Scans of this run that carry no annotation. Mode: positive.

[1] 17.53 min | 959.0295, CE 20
959.0178:184
925.0298:153
911.0005:192
843.0168:328
829.0084:233
761.0092:372
679.0153:417
664.9962:215
597.0115:468
515.0097:999
500.9930:218
433.0062:558
418.9911:132
268.9974:325

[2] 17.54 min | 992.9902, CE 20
843.0175:233
829.0068:494
746.9980:273
679.0115:615
664.9973:564
597.0103:375
583.0021:188
515.0088:999
500.9925:367
433.0035:337
268.9990:250

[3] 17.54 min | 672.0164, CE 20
665.0007:99
597.0130:89
582.9946:63
516.0126:90
515.0087:545
500.9925:233
434.0073:76
433.0048:501
418.9897:116
351.0016:163
268.9976:999
254.9827:107
186.9957:209
104.9927:112

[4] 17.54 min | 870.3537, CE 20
843.0164:190
761.0174:167
679.0145:317
597.0085:279
582.9938:91
516.0129:143
515.0085:999
500.9952:174
433.0051:620
418.9893:100
351.0037:90
268.9984:615

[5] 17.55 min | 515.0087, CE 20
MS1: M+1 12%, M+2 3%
515.0091:90
434.0076:33
433.0049:255
351.0014:77
270.0017:64
268.9984:999
186.9956:696
104.9923:367

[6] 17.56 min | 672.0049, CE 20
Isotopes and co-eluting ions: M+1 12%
665.0019:65
597.0117:113
516.0134:111
515.0085:526
500.9905:239
434.0079:83
433.0054:660
418.9880:129
351.0013:148
270.0009:114
268.9980:999
254.9818:129
186.9957:197
104.9927:107

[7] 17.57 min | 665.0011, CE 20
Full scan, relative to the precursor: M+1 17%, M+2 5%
664.9979:175
582.9948:102
516.0095:68
515.0074:387
501.9972:103
500.9919:582
433.0041:358
418.9902:285
351.0009:147
336.9838:70
270.0019:90
268.9979:999
254.9816:233
186.9954:119

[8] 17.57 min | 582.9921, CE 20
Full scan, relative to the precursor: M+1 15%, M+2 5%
582.9943:45
515.0074:135
500.9942:277
433.0059:350
419.9936:40
418.9882:383
351.0029:52
270.0026:81
268.9983:999
255.9858:31
254.9828:302
186.9958:376
172.9800:42
104.9927:201

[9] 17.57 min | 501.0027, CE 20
433.0056:175
419.9921:38
418.9888:330
350.9998:110
336.9857:83
270.0015:59
268.9976:999
254.9818:423
188.0000:36
186.9959:770
172.9797:120
104.9923:649

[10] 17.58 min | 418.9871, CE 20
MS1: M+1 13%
270.0036:32
268.9979:383
254.9817:270
186.9956:456
172.9799:100
104.9925:999
90.9763:88

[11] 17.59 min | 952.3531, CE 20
925.0242:175
843.0192:258
761.0187:290
679.0155:431
664.9975:138
597.0146:434
515.0084:999
433.0041:507
268.9970:325

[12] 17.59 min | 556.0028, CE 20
516.0101:41
515.0078:330
434.0094:50
433.0053:407
351.0019:97
270.0017:70
268.9983:999
186.9959:479
104.9925:350

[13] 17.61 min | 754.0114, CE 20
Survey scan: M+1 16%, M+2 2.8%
679.0115:164
664.9962:112
597.0128:245
582.9960:103
516.0101:111
515.0090:999
500.9921:346
434.0100:105
433.0032:841
418.9871:170
351.0013:192
268.9976:919
254.9804:78
186.9951:176

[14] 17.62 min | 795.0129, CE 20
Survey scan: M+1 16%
761.0161:188
679.0154:247
665.0035:153
597.0110:321
582.9946:224
516.0141:179
515.0088:999
500.9937:376
433.0056:839
418.9883:180
351.0020:212
268.9981:753
254.9822:87
186.9960:94

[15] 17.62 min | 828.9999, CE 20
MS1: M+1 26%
829.0057:546
746.9966:138
679.0106:204
664.9981:406
597.0145:149
582.9985:181
516.0132:169
515.0081:999
500.9939:773
434.0054:95
433.0049:768
418.9883:325
351.0018:155
268.9980:430

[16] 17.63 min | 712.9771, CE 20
679.0139:130
664.9963:98
597.0123:189
582.9962:136
516.0109:111
515.0084:675
500.9924:270
434.0092:117
433.0050:848
418.9868:182
351.0033:167
268.9978:999
254.9823:110
186.9957:192

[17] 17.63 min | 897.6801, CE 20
843.0176:340
761.0189:185
679.0155:371
597.0146:409
515.0082:999
433.0044:783
268.9974:467

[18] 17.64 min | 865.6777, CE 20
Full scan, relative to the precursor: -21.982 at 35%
843.0199:200
761.0230:139
679.0201:266
597.0139:326
582.9993:136
516.0110:130
515.0084:999
500.9946:219
433.0053:625
351.0000:149
268.9980:519
186.9955:156

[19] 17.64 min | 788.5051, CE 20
761.0189:111
679.0099:253
597.0120:392
516.0112:178
515.0072:973
500.9940:212
434.0054:130
433.0048:854
418.9871:117
351.0005:219
270.0022:121
268.9979:999
254.9833:101
186.9959:143

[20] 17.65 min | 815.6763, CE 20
761.0096:164
679.0133:260
597.0140:271
516.0110:142
515.0099:999
434.0092:126
433.0049:743
351.0034:137
268.9983:748
186.9942:135

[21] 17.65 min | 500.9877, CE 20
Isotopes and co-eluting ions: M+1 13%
500.9936:48
434.0102:34
433.0046:226
419.9933:38
418.9884:360
351.0012:133
336.9867:90
270.0014:69
268.9978:999
254.9827:438
186.9957:747
172.9803:124
104.9925:606
90.9767:36

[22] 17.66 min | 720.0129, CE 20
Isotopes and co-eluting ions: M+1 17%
680.0198:40
679.0150:197
598.0154:46
597.0104:293
516.0120:112
515.0091:922
434.0085:106
433.0046:850
351.0016:171
270.0015:77
268.9978:999
186.9960:154
104.9924:95

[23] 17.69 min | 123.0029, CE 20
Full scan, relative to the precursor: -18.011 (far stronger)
81.0313:999

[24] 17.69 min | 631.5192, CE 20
597.0115:117
582.9963:60
516.0123:51
515.0081:335
500.9909:159
434.0069:67
433.0054:480
418.9892:133
351.0008:116
270.0030:80
268.9981:999
254.9832:140
186.9956:300
104.9928:146

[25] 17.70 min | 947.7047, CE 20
843.0264:257
761.0198:211
679.0148:274
597.0071:424
515.0090:999
433.0040:426
268.9979:334

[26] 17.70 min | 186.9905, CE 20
104.9925:999

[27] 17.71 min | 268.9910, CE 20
186.9957:94
104.9924:999

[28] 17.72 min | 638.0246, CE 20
597.0122:178
516.0131:82
515.0085:542
434.0088:70
433.0054:603
351.0012:143
270.0017:75
268.9980:999
186.9960:256
104.9926:170

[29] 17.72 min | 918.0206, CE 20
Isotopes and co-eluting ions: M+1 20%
911.0115:100
843.0108:237
829.0047:188
761.0164:248
747.0110:105
679.0162:360
665.0043:150
597.0087:401
582.9987:102
516.0105:159
515.0095:999
500.9935:204
433.0061:584
268.9974:456

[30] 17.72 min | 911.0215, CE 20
829.0037:244
761.0172:144
747.0070:269
679.0110:183
664.9973:255
597.0140:428
582.9979:339
515.0092:999
500.9951:534
433.0028:471
418.9904:184
268.9995:355

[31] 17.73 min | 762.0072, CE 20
680.0200:55
679.0148:252
598.0144:107
597.0115:683
517.0148:32
516.0114:128
515.0082:887
434.0081:128
433.0050:999
351.0022:175
270.0008:47
268.9983:913
186.9961:109
104.9925:62

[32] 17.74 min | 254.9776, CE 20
186.9957:56
172.9802:79
104.9925:999
90.9768:208

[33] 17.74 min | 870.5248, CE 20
829.0079:198
761.0131:210
679.0109:375
597.0101:325
516.0104:226
515.0075:999
500.9954:196
433.0066:659
350.9994:199
268.9987:738

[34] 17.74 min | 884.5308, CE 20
844.0251:51
843.0223:252
762.0250:62
761.0165:202
680.0172:58
679.0142:355
597.0114:326
516.0131:143
515.0098:999
434.0096:55
433.0050:422
351.0011:108
268.9973:406

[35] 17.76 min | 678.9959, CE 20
597.0117:118
517.0160:31
516.0116:137
515.0087:850
434.0079:70
433.0050:570
351.0013:167
270.0016:61
268.9980:999
186.9959:137
104.9923:66

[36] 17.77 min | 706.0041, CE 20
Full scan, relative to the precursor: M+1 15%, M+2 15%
679.0186:101
597.0095:156
515.0097:618
500.9908:202
433.0055:498
418.9866:204
351.0007:170
268.9981:999
254.9828:101
186.9964:170
104.9922:129

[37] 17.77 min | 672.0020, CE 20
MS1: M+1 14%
664.9987:82
597.0106:100
582.9947:64
516.0116:79
515.0071:561
500.9935:195
433.0063:609
418.9904:146
351.0027:161
270.0032:76
268.9983:999
254.9828:116
186.9957:195
104.9922:101

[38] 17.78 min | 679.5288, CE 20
597.0101:145
517.0130:36
516.0118:133
515.0076:915
434.0085:69
433.0033:679
351.0009:179
270.0011:78
268.9976:999
186.9954:154
104.9924:68

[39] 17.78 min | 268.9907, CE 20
186.9956:98
104.9923:999

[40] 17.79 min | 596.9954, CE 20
516.0110:46
515.0079:356
434.0076:46
433.0044:437
351.0012:64
270.0013:74
268.9977:999
186.9956:343
104.9923:150

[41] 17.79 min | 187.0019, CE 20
104.9924:999

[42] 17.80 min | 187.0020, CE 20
104.9924:999

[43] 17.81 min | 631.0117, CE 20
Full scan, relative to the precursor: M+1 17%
597.0124:87
582.9958:64
516.0108:53
515.0069:388
500.9920:196
434.0090:72
433.0060:484
418.9883:137
350.9992:138
269.9999:69
268.9977:999
254.9827:154
186.9953:215
104.9927:147

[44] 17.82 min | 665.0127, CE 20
582.9907:90
516.0149:56
515.0075:487
501.9966:66
500.9935:666
434.0121:68
433.0052:364
418.9885:299
351.0027:161
270.0014:76
268.9978:999
254.9834:230
186.9951:149
104.9920:78

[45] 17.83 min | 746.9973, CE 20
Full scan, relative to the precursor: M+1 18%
747.0003:354
664.9974:168
597.0110:337
584.0015:94
582.9968:525
515.0073:548
500.9958:476
434.0084:105
433.0050:940
418.9902:429
351.0016:247
268.9977:999
254.9830:232
186.9960:134

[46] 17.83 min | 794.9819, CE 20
761.0132:143
746.9971:101
679.0107:197
664.9946:128
597.0118:338
582.9971:134
516.0077:180
515.0070:999
500.9962:295
433.0048:826
418.9896:182
351.0026:110
268.9975:853
186.9957:125

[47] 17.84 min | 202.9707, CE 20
104.9924:999

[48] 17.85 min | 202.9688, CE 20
104.9929:999

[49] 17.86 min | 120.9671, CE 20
81.0312:999

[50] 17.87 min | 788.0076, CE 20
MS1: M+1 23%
679.0138:254
597.0146:334
582.9948:282
515.0098:999
500.9899:400
433.0036:981
418.9892:250
268.9987:904

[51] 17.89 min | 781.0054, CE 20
597.0115:194
515.0072:619
500.9962:270
433.0045:413
268.9974:999

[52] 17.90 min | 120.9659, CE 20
81.0309:999

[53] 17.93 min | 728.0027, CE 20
597.0087:210
530.9792:500
515.0045:662
448.9774:558
433.0057:829
351.0045:239
284.9722:538
268.9990:999

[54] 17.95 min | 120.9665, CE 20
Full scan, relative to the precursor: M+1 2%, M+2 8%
81.0309:999

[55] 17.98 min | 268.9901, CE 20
186.9960:93
104.9924:999

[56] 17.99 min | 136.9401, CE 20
81.0305:999

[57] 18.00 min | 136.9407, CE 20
81.0315:999

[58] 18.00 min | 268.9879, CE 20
186.9959:92
104.9924:999

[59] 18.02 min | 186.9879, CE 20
104.9925:999

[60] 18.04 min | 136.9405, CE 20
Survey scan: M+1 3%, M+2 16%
81.0311:999

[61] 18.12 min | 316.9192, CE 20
136.9410:999

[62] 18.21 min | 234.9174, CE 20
136.9406:999

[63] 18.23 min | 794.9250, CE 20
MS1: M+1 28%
628.9565:600
546.9566:602
530.9821:704
464.9514:999
448.9798:621
382.9476:478
300.9456:847
284.9700:749

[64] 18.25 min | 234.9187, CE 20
136.9412:999

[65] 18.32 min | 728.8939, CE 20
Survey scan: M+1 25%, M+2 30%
562.9305:452
548.9118:312
546.9525:291
480.9297:304
464.9550:444
382.9495:290
316.9184:540
300.9457:999
284.9728:403
136.9408:316

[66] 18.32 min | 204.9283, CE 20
122.9245:308
120.9665:999

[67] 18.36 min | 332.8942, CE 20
136.9411:999

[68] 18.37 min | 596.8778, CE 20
316.9197:514
284.9732:696
268.9962:786
136.9406:999

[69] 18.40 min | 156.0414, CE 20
98.9753:999

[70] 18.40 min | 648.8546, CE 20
316.9190:592
302.9028:608
300.9454:999
218.9446:547
136.9408:719

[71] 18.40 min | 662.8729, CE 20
316.9196:879
300.9440:999
234.9167:637

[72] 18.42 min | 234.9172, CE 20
136.9408:999

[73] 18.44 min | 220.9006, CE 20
138.9393:214
136.9408:999
98.9753:104

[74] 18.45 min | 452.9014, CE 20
286.9312:269
136.9410:999
122.9255:355

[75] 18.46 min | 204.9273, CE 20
120.9672:999

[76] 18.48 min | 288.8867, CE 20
136.9409:999
122.9250:756

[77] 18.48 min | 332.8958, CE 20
136.9410:999

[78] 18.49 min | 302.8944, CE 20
138.9388:210
136.9406:999
122.9248:161

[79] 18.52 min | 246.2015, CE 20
104.9918:999

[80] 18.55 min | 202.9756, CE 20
120.9665:999

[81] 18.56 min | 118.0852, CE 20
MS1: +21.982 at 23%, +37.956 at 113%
118.0871:999

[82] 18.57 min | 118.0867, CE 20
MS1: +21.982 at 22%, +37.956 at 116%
118.0871:999

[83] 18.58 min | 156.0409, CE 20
98.9748:999

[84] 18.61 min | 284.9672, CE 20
136.9410:999
120.9671:756

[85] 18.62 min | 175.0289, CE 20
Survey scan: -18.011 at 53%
118.0874:999

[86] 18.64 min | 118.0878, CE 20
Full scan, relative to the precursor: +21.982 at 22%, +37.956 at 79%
118.0874:999

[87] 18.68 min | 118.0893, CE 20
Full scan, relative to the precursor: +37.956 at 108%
118.0859:999

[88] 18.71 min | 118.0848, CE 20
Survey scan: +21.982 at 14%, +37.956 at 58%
118.0877:999

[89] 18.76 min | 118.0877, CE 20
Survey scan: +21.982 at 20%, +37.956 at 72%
118.0867:999

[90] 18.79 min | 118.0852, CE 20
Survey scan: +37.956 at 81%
118.0865:999

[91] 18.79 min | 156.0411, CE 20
98.9753:999

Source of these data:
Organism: Homo sapiens
Mass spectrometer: Bruker Impact II QqTOF
Method: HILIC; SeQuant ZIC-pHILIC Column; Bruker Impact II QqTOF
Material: serum
Clinical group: decompensated NAFLD-related cirrhosis
Sample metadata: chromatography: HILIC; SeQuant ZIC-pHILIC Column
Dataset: Cirrhosis-related metabolomics study
Repository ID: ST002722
